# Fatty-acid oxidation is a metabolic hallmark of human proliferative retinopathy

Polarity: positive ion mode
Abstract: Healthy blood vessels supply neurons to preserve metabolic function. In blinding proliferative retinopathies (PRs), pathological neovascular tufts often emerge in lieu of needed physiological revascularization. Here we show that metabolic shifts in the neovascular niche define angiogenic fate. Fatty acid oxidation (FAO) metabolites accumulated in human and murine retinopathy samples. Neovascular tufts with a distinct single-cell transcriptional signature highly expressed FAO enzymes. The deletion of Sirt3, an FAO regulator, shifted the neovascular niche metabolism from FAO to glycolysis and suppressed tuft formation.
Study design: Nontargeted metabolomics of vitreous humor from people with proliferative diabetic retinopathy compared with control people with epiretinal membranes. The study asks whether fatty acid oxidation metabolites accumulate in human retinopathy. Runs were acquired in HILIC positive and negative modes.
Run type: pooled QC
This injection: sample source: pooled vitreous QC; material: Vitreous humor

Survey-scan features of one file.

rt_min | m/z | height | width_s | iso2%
5.70 | 277.090 | 5.1e5 | 6 | 7
5.70 | 549.416 | 1.6e5 | 4 | -
5.71 | 332.331 | 9.5e5 | 6 | -
5.71 | 141.110 | 1.8e5 | 12 | -
5.72 | 585.271 | 3.4e5 | 3 | -
5.72 | 321.144 | 1.9e5 | 3 | -
5.72 | 414.431 | 8.9e4 | 5 | -
5.73 | 118.065 | 1.4e6 | 24 | -
5.73 | 256.300 | 9.3e4 | 5 | -
5.74 | 270.316 | 2.3e5 | 5 | -
5.74 | 222.185 | 9.2e4 | 4 | -
5.75 | 364.122 | 9.3e5 | 3 | -
5.75 | 342.140 | 4.3e5 | 3 | -
5.75 | 162.076 | 3.7e5 | 7 | -
5.75 | 204.087 | 2.5e5 | 6 | -
5.75 | 140.038 | 1.2e5 | 5 | -
5.75 | 222.097 | 9.0e4 | 5 | -
5.75 | 435.157 | 1.6e6 | 7 | 3
5.75 | 217.107 | 7.4e5 | 40 | -
5.75 | 149.023 | 7.1e5 | 26 | -
5.75 | 355.191 | 3.3e5 | 7 | -
5.75 | 337.180 | 2.0e5 | 7 | -
5.75 | 186.076 | 1.5e5 | 5 | -
5.75 | 320.204 | 1.3e5 | 12 | -
5.75 | 517.138 | 1.2e5 | 8 | -
5.75 | 471.178 | 8.7e4 | 6 | -
5.76 | 304.300 | 6.2e5 | 5 | -
5.76 | 209.102 | 1.8e5 | 13 | -
5.76 | 495.156 | 1.4e5 | 6 | -
5.76 | 180.087 | 9.1e4 | 4 | -
5.77 | 535.401 | 1.7e5 | 5 | -
5.77 | 319.169 | 1.1e5 | 7 | -
5.78 | 126.091 | 1.2e6 | 4 | -
5.78 | 125.107 | 6.0e5 | 4 | -
5.78 | 143.118 | 3.6e5 | 4 | -
5.79 | 112.051 | 6.9e5 | 4 | -
5.79 | 214.084 | 2.2e5 | 17 | -
5.79 | 258.109 | 1.3e5 | 4 | -
5.80 | 262.180 | 3.4e5 | 7 | -
5.80 | 231.084 | 1.9e5 | 14 | -
5.80 | 175.071 | 1.5e5 | 4 | -
5.80 | 280.091 | 9.3e4 | 4 | -
5.82 | 368.425 | 1.3e6 | 4 | 3
5.82 | 186.981 | 1.1e5 | 4 | -
5.82 | 183.986 | 1.0e5 | 5 | -
5.82 | 110.522 | 1.0e5 | 3 | -
5.82 | 140.962 | 1.0e5 | 3 | -
5.82 | 262.038 | 3.5e5 | 6 | -
5.82 | 527.850 | 1.9e5 | 3 | -
5.82 | 504.833 | 1.5e5 | 4 | -
5.82 | 490.817 | 9.9e4 | 3 | -
5.82 | 143.959 | 9.8e4 | 5 | -
5.83 | 571.429 | 1.5e5 | 5 | -
5.83 | 286.310 | 1.1e5 | 4 | -
5.84 | 246.095 | 3.4e5 | 5 | -
5.84 | 380.095 | 1.5e5 | 8 | -
5.84 | 224.113 | 1.4e5 | 6 | -
5.85 | 358.368 | 9.9e4 | 4 | -
5.86 | 403.171 | 2.8e5 | 8 | -
5.86 | 182.048 | 2.3e5 | 5 | -
5.86 | 202.217 | 1.9e5 | 4 | -
5.87 | 182.081 | 5.7e5 | 9 | -
5.87 | 340.394 | 2.8e5 | 4 | -
5.87 | 188.054 | 1.5e5 | 3 | -
5.87 | 256.264 | 1.5e5 | 5 | -
5.87 | 259.202 | 1.3e5 | 6 | -
5.87 | 245.075 | 1.2e5 | 6 | -
5.89 | 230.190 | 1.7e5 | 4 | -
5.89 | 184.064 | 1.5e5 | 5 | -
5.89 | 170.092 | 3.6e5 | 3 | -
5.89 | 244.206 | 2.5e5 | 4 | -
5.90 | 112.051 | 1.6e6 | 2 | -
5.90 | 258.279 | 5.4e5 | 4 | -
5.90 | 186.222 | 4.9e5 | 17 | -
5.90 | 372.244 | 3.9e5 | 4 | -
5.91 | 113.964 | 1.6e6 | 2 | -
5.91 | 159.969 | 1.2e6 | 2 | -
5.91 | 154.990 | 1.0e6 | 2 | -
5.91 | 180.990 | 8.8e5 | 2 | -
5.91 | 139.988 | 8.2e5 | 2 | -
5.91 | 131.930 | 8.0e5 | 2 | -
5.91 | 181.988 | 7.1e5 | 2 | -
5.91 | 287.889 | 5.8e5 | 3 | -
5.91 | 111.020 | 5.8e5 | 2 | -
5.91 | 186.981 | 5.6e5 | 2 | -
5.91 | 97.969 | 5.6e5 | 2 | -
5.91 | 139.963 | 5.5e5 | 2 | -
5.91 | 140.962 | 4.7e5 | 2 | -
5.91 | 140.996 | 4.4e5 | 3 | -
5.91 | 490.817 | 4.0e5 | 3 | -
5.91 | 213.983 | 3.9e5 | 2 | -
5.91 | 358.228 | 3.9e5 | 4 | -
5.91 | 143.959 | 3.8e5 | 3 | -
5.91 | 328.916 | 3.7e5 | 3 | -
5.91 | 162.076 | 3.6e5 | 2 | -
5.91 | 89.507 | 3.3e5 | 2 | -
5.91 | 183.986 | 3.2e5 | 2 | -
5.91 | 494.812 | 2.8e5 | 3 | -
5.91 | 527.850 | 2.6e5 | 2 | -
5.91 | 133.927 | 2.6e5 | 3 | -
